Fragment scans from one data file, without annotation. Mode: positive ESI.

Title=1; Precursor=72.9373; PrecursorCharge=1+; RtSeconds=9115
mass/charge	rel_int %
42.0335	25.8
43.0177	55.3
44.0131	30.0
44.0498	100.0
45.0337	79.3
55.2672	3.0
55.9341	49.5
58.0654	3.2
70.0627	3.4
72.9368	64.7
//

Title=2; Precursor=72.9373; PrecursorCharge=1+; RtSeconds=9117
mass/charge	rel_int %
41.0399	9.6
42.0332	11.2
43.0368	17.4
43.1174	3.1
44.0492	53.2
45.0342	100.0
45.0587	3.6
45.1246	4.1
55.9349	62.7
56.0488	16.7
72.9372	60.6
//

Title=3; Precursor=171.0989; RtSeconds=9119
mass/charge	rel_int %
42.0356	68.3
53.9492	26.8
56.9409	100.0
59.0484	77.4
59.0764	35.5
92.9650	17.6
94.9766	49.3
94.9955	6.4
96.9368	68.0
97.9340	61.8
171.1002	54.9
//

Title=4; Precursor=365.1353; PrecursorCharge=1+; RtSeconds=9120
mass/charge	rel_int %
64.9772	46.6
81.0712	30.2
82.9457	16.6
83.0857	22.9
90.9765	17.4
126.0533	48.8
135.1134	30.0
149.0585	32.0
193.1250	17.4
197.1511	17.8
203.0489	9.5
243.0974	40.0
262.2101	10.7
290.1174	24.8
365.1322	100.0
//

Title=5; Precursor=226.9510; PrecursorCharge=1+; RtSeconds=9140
mass/charge	rel_int %
41.0379	8.0
90.9763	100.0
137.0055	8.2
164.9971	8.5
167.0169	24.1
167.8552	4.6
184.2027	3.2
196.0049	3.6
//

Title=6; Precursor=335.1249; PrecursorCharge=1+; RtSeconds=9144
mass/charge	rel_int %
85.0301	11.7
90.9765	18.8
91.0038	0.9
141.0272	17.9
192.0296	6.9
196.8743	9.3
222.1157	7.6
275.1693	17.4
303.2330	19.1
315.1523	11.8
319.2121	3.3
335.1245	100.0
//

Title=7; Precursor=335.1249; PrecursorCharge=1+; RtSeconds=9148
mass/charge	rel_int %
45.0347	25.3
45.0560	1.3
64.9764	4.1
90.9764	7.9
105.0385	20.1
105.0699	22.1
105.1027	1.3
124.1170	11.4
180.8898	7.4
221.2293	19.0
225.2110	26.6
247.1699	7.7
255.1925	0.9
262.8274	16.1
288.9976	4.4
318.1396	8.6
335.1259	100.0
//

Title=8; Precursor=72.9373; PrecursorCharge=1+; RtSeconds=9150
mass/charge	rel_int %
41.0384	24.0
42.0333	14.8
43.0178	20.0
44.0153	11.6
44.0498	40.4
45.0336	3.5
46.0653	19.5
55.9344	100.0
72.9366	65.9
//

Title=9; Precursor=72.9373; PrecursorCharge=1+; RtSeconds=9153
mass/charge	rel_int %
43.0170	9.9
44.0492	21.5
44.9960	12.4
45.0146	17.7
45.0329	12.6
45.2975	6.0
45.9433	3.1
55.9341	31.8
56.6117	4.1
71.0678	10.1
72.9357	100.0
//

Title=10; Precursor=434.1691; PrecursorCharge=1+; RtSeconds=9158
mass/charge	rel_int %
74.0972	4.4
90.9760	4.6
163.0613	21.7
237.0791	100.0
238.0751	12.8
339.8198	4.9
385.1183	6.2
//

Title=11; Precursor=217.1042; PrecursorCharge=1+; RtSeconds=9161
mass/charge	rel_int %
43.0185	34.9
43.0389	1.6
55.9346	17.2
64.9756	26.5
80.9466	25.3
156.8633	14.8
166.0710	5.3
167.8553	15.4
168.8670	13.8
184.8745	1.9
202.0702	3.6
217.1041	100.0
//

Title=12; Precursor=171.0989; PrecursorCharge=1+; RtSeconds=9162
mass/charge	rel_int %
49.9473	7.7
51.9408	34.9
58.0659	4.5
93.9750	100.0
94.9748	14.6
96.0265	7.2
96.9388	18.3
97.9381	47.7
//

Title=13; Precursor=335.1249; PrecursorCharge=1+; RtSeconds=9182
mass/charge	rel_int %
64.9753	29.0
88.9777	92.5
89.0138	5.4
135.1085	26.0
205.0166	85.6
228.7937	37.1
228.9088	20.1
267.0617	61.8
275.1147	51.2
277.7808	15.1
298.7988	64.5
299.2725	55.1
299.3225	3.4
335.1255	100.0
//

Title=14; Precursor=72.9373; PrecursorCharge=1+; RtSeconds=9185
mass/charge	rel_int %
41.0392	11.5
42.9989	8.0
43.0175	6.9
44.0128	10.1
44.0491	71.1
44.2572	4.4
44.4997	4.8
45.0336	33.5
45.0536	8.1
56.0486	5.9
70.0635	14.2
72.9370	100.0
//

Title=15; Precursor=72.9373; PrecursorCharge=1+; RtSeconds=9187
mass/charge	rel_int %
42.0329	34.4
42.2253	10.8
43.0169	16.3
44.0485	51.6
44.2181	2.9
45.0329	55.4
55.9339	94.2
56.0482	13.0
72.9362	100.0
//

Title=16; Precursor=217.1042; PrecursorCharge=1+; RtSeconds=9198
mass/charge	rel_int %
57.0712	59.6
69.0300	4.1
84.9359	27.8
86.9935	18.0
91.0523	31.4
142.9098	17.8
147.0336	12.2
155.0697	25.6
156.8643	18.0
156.8849	21.4
168.8674	45.7
184.8636	43.2
217.1030	100.0
//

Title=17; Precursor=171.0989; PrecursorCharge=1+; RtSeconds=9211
mass/charge	rel_int %
51.9416	54.4
52.9483	26.8
81.0686	100.0
83.0849	55.9
83.1073	3.3
92.9645	21.7
94.9731	11.3
96.9367	14.1
97.9410	16.0
128.0428	81.0
128.0813	5.7
156.0629	20.4
156.0964	34.2
//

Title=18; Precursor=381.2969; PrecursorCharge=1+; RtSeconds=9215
mass/charge	rel_int %
46.0648	31.7
73.0408	100.0
90.9763	32.1
91.0514	72.8
95.0817	31.6
137.1292	29.7
138.0588	16.1
333.0418	49.0
349.2356	28.4
363.2934	18.4
381.2947	79.1
//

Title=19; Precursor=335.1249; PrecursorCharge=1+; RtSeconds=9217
mass/charge	rel_int %
46.0659	28.7
64.9775	32.8
88.9700	3.8
91.0519	7.6
95.0824	8.1
182.8674	11.7
220.9340	3.2
255.2301	13.7
258.9857	21.4
263.8591	15.1
275.1789	7.6
302.9108	15.9
335.1242	100.0
//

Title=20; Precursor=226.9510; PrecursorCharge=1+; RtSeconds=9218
mass/charge	rel_int %
67.9346	7.2
79.0557	13.7
90.9762	100.0
95.0833	8.1
137.0079	9.4
153.0488	6.3
154.1349	8.6
167.0183	21.3
212.0793	9.0
//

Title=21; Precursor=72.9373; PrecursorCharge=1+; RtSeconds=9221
mass/charge	rel_int %
41.0376	19.8
42.0340	52.4
42.9989	33.0
44.0496	100.0
44.8640	25.5
45.0340	38.7
53.0031	9.5
55.9338	52.3
72.9365	61.8
//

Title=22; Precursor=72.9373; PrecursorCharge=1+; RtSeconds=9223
mass/charge	rel_int %
41.0392	18.3
42.0351	32.6
44.0502	74.7
45.0333	83.3
45.0555	35.6
46.0654	24.6
55.9348	100.0
56.0655	5.9
56.3540	5.3
58.0656	12.1
58.1002	3.2
58.9435	9.1
70.4234	7.2
72.9369	85.8
//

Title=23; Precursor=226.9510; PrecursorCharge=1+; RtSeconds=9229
mass/charge	rel_int %
43.0539	19.1
90.9753	100.0
155.0868	17.8
167.8545	3.8
196.9735	6.0
205.9476	3.2
//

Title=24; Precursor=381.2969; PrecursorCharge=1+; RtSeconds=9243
mass/charge	rel_int %
65.0613	10.5
73.0644	100.0
73.1007	5.0
93.0302	32.9
97.0978	19.4
142.9353	35.7
176.9170	91.1
231.0782	32.8
245.8197	37.1
249.1194	47.9
261.9034	48.7
261.9742	3.9
275.8082	16.8
279.8155	97.8
290.7967	3.9
293.1256	5.1
317.1968	32.7
323.1455	19.4
340.2250	14.9
362.0275	19.5
381.2996	22.6
//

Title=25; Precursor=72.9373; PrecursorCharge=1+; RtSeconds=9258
mass/charge	rel_int %
41.0390	9.8
42.0343	22.8
43.0171	6.1
43.0310	11.3
43.0545	11.7
44.0500	69.1
44.4628	3.4
45.0136	5.7
45.0340	77.0
45.0523	15.7
55.9352	100.0
56.0499	18.6
72.9376	91.7
//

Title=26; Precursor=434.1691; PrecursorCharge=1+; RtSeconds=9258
mass/charge	rel_int %
85.0995	6.3
163.0604	47.0
220.9307	8.2
237.0782	100.0
238.0806	19.7
240.9104	4.2
283.2573	6.2
385.1132	3.7
//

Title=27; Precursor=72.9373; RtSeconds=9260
mass/charge	rel_int %
41.0356	5.4
43.0171	7.8
44.0145	31.9
44.0499	41.2
45.0338	100.0
55.9348	88.9
72.9371	65.7
//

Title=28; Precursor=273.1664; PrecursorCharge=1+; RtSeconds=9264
mass/charge	rel_int %
90.9752	7.5
91.0004	0.6
106.0846	4.4
120.8845	5.1
129.0679	3.7
164.8736	17.1
165.8658	5.3
166.8755	15.6
168.1736	2.5
169.8659	2.6
180.9021	14.3
180.9464	1.6
196.8642	8.4
196.9367	3.1
208.9034	3.0
240.8846	4.1
255.2060	5.5
255.2430	7.1
258.1528	4.4
273.1667	100.0
//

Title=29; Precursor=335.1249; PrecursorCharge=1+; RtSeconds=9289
mass/charge	rel_int %
214.8718	10.2
244.8523	8.6
246.9217	11.2
258.9944	10.3
289.1284	6.3
289.9744	4.3
305.0416	32.7
305.1248	1.9
335.1252	100.0
//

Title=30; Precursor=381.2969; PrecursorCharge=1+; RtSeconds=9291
mass/charge	rel_int %
100.1091	11.3
111.1163	100.0
151.0890	76.2
158.9598	50.3
177.0858	74.3
177.1311	5.3
381.2965	46.6
//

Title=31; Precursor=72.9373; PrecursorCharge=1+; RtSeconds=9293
mass/charge	rel_int %
41.0392	26.5
42.0076	2.1
43.0170	14.7
44.0125	8.0
44.0496	24.4
45.0330	38.5
45.1733	2.4
46.0634	3.8
55.9343	49.8
56.2721	11.1
56.8720	5.6
71.0684	10.9
72.9370	100.0
//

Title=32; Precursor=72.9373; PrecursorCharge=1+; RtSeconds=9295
mass/charge	rel_int %
42.0333	11.7
43.0175	25.2
43.0420	18.3
43.0529	13.7
44.0493	97.2
44.0696	7.7
45.0335	100.0
46.0646	18.3
55.0527	9.8
55.9339	44.2
72.9367	73.4
//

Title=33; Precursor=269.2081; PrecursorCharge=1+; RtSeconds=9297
mass/charge	rel_int %
73.0375	18.5
106.9573	4.2
109.1008	27.8
139.0310	20.0
157.0382	19.4
194.8293	10.9
200.9857	33.1
237.1231	19.8
252.0972	15.2
269.2076	100.0
//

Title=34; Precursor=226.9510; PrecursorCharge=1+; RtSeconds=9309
mass/charge	rel_int %
67.0527	11.5
90.9764	100.0
97.1011	13.4
167.0187	11.2
210.1844	4.4
//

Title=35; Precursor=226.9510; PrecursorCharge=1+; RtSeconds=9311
mass/charge	rel_int %
69.0703	16.0
73.0377	4.6
90.9765	100.0
197.0243	4.5
//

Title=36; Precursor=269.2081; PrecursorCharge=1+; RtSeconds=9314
mass/charge	rel_int %
64.9775	32.8
72.0886	34.6
73.0388	97.6
141.1244	19.9
149.1336	6.6
195.0570	30.3
226.2449	100.0
//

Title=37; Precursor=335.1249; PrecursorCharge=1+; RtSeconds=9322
mass/charge	rel_int %
45.0333	17.2
90.9759	54.6
91.0139	2.7
91.0525	4.4
101.1147	13.9
108.9147	18.9
185.0930	8.4
205.0806	8.8
225.1570	8.6
237.0524	5.7
258.9883	34.9
289.0037	2.7
303.2308	18.2
321.9095	3.6
335.1228	100.0
//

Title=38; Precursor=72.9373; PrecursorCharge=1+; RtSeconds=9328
mass/charge	rel_int %
41.0378	3.8
42.0344	17.2
43.0185	10.1
43.0298	13.7
44.0496	87.2
45.0336	64.0
45.0528	16.9
46.3743	10.0
55.9347	28.8
57.0555	4.1
70.0659	17.0
72.9377	100.0
//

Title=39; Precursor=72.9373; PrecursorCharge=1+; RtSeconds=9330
mass/charge	rel_int %
43.0166	9.2
44.0487	12.3
45.0330	36.6
45.0523	14.5
54.0961	4.6
55.9337	34.9
70.0623	1.7
72.9371	100.0
//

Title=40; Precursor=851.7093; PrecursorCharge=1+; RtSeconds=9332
mass/charge	rel_int %
59.0475	3.0
80.9429	1.2
215.1036	2.0
226.9468	14.2
239.2295	7.9
530.8635	1.8
574.4848	3.4
712.3672	2.2
783.5606	3.3
812.5847	2.9
828.9263	1.7
842.9884	1.9
851.7083	100.0
//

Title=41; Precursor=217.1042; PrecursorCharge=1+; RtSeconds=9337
mass/charge	rel_int %
55.9347	44.9
55.9675	2.6
72.9372	61.3
84.9372	74.2
84.9654	2.9
111.0454	30.8
127.8638	67.0
127.9070	2.6
140.8712	5.2
142.9092	23.2
156.8664	78.6
171.8519	8.4
184.8530	11.3
184.9491	20.4
217.1028	100.0
//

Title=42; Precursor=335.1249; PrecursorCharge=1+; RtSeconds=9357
mass/charge	rel_int %
46.0281	14.7
64.9769	5.7
115.0039	13.9
124.0732	10.1
199.1092	8.5
226.8668	6.6
240.8504	8.2
265.1549	19.2
303.2231	14.3
317.1652	27.7
317.2286	2.3
335.1236	100.0
//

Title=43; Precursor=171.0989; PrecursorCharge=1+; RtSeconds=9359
mass/charge	rel_int %
52.9467	13.8
69.0687	55.4
70.9440	100.0
70.9784	4.3
83.9416	39.2
93.9731	14.4
97.9366	30.7
126.8750	50.9
127.0484	49.0
143.8549	18.1
144.0406	87.6
171.0964	74.4
//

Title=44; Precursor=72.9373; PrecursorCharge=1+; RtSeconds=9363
mass/charge	rel_int %
42.0316	5.1
43.0169	2.7
44.0500	34.2
45.0321	10.7
45.0516	4.6
46.0636	4.4
55.9342	42.3
56.0493	11.7
57.0518	11.5
72.9369	100.0
//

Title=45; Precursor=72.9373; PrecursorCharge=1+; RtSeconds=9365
mass/charge	rel_int %
41.0381	16.8
42.0340	30.7
42.9561	3.0
43.0173	18.9
43.1909	4.7
44.0501	77.3
45.0334	17.6
55.9348	73.6
57.0579	4.5
58.0660	5.5
70.0637	7.5
72.9377	100.0
//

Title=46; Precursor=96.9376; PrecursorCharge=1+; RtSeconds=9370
mass/charge	rel_int %
53.0394	100.0
55.0170	14.8
55.9448	46.8
67.0526	39.1
68.9816	34.4
//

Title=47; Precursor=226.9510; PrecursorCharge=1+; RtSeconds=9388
mass/charge	rel_int %
46.9883	8.1
61.0387	5.9
74.0609	13.6
83.0843	6.7
90.9770	100.0
167.0174	16.4
197.0290	10.7
209.1596	4.4
//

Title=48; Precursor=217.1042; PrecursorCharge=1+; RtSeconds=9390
mass/charge	rel_int %
55.9340	57.7
112.8996	37.4
115.0581	33.2
126.8750	48.3
156.8672	14.8
161.0965	93.9
161.1426	4.9
167.8548	15.8
170.9689	18.7
217.1037	100.0
//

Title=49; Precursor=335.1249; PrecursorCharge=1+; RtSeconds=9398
mass/charge	rel_int %
90.9741	24.8
93.0699	30.6
93.0913	3.7
109.0998	6.9
112.9563	28.9
143.0868	42.4
171.0004	24.7
258.9907	13.8
302.8893	27.3
335.1238	100.0
//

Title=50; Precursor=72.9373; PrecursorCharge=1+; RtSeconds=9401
mass/charge	rel_int %
41.0388	9.7
43.0184	78.8
44.0503	22.5
45.0342	100.0
55.0170	3.3
55.9352	36.1
56.0483	9.8
71.0652	5.4
72.9368	63.1
//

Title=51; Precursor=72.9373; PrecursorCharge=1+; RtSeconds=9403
mass/charge	rel_int %
41.0386	9.0
43.0554	8.2
44.0500	32.5
45.0330	49.4
45.0865	2.1
55.0548	15.7
55.9347	40.2
56.0479	11.4
70.0630	1.8
72.9370	100.0
//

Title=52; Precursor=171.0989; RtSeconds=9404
mass/charge	rel_int %
68.9411	56.2
68.9620	5.8
85.0136	31.5
93.9651	96.4
94.0042	6.3
96.9362	51.0
97.9383	100.0
97.9660	3.9
116.0470	49.0
142.0736	22.2
155.0469	13.1
//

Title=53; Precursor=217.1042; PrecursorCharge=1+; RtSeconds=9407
mass/charge	rel_int %
55.9346	100.0
71.9295	15.6
80.9471	61.9
100.1110	21.1
133.9853	24.1
156.8660	95.3
158.0241	13.8
184.8726	12.1
217.1002	44.4
//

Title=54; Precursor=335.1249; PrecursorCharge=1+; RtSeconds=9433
mass/charge	rel_int %
57.0709	19.4
64.9783	21.9
118.9713	5.3
228.9800	24.4
235.1232	31.5
247.1303	13.5
259.9871	4.9
279.0526	5.9
303.1345	1.4
335.1270	100.0
//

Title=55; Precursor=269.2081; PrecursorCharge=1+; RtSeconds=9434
mass/charge	rel_int %
55.0550	100.0
64.9775	95.9
99.0800	14.2
101.0567	29.8
252.0968	17.9
254.7265	8.1
269.2053	68.1
//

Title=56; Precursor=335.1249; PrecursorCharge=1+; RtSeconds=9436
mass/charge	rel_int %
57.0702	100.0
81.9509	6.3
90.9746	17.5
137.0616	21.4
165.0553	11.1
165.0867	20.5
198.9725	29.8
199.0056	4.1
224.8609	34.9
253.1559	68.2
258.9921	66.8
279.0525	6.8
303.1243	5.3
303.2305	22.4
305.0314	27.9
335.1249	75.5
//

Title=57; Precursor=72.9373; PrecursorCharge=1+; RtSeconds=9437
mass/charge	rel_int %
41.0130	16.6
41.0387	18.8
43.0183	19.8
45.0344	55.6
45.0513	15.0
55.9342	47.8
56.0094	9.1
56.0501	16.8
58.0239	12.6
72.9370	100.0
//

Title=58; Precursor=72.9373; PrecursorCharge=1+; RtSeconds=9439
mass/charge	rel_int %
40.0185	5.0
42.0357	12.5
43.0180	15.9
43.0371	11.0
44.0500	22.0
45.0339	15.5
45.0528	7.2
55.9347	100.0
56.0490	20.7
58.0401	13.4
72.9361	57.1
//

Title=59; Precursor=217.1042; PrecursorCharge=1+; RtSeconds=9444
mass/charge	rel_int %
72.9366	23.2
84.9374	54.9
84.9702	3.9
125.9172	11.0
156.8673	37.2
156.9025	2.7
171.9822	25.7
184.8631	15.5
185.0701	11.6
217.1009	100.0
//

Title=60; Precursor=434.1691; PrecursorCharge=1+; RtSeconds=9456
mass/charge	rel_int %
71.0838	9.0
73.0468	4.2
89.0389	9.7
163.0601	19.5
165.0465	7.3
212.9431	3.9
237.0783	100.0
238.0789	18.2
281.0403	8.1
//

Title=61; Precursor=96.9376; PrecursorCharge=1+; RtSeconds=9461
mass/charge	rel_int %
41.0382	69.2
56.0493	100.0
56.9439	3.6
81.0304	14.7
//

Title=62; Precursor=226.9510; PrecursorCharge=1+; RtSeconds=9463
mass/charge	rel_int %
43.0183	14.0
90.9761	100.0
151.0431	26.6
167.0157	11.8
//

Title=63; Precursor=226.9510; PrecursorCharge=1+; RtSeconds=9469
mass/charge	rel_int %
73.0377	19.1
90.9756	100.0
99.0815	14.9
167.0179	20.9
197.0289	4.1
//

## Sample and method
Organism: Homo sapiens
MS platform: 6545 Q-TOF LC/MS
Dataset: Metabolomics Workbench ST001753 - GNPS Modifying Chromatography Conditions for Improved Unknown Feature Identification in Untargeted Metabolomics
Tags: GNPS
Accession: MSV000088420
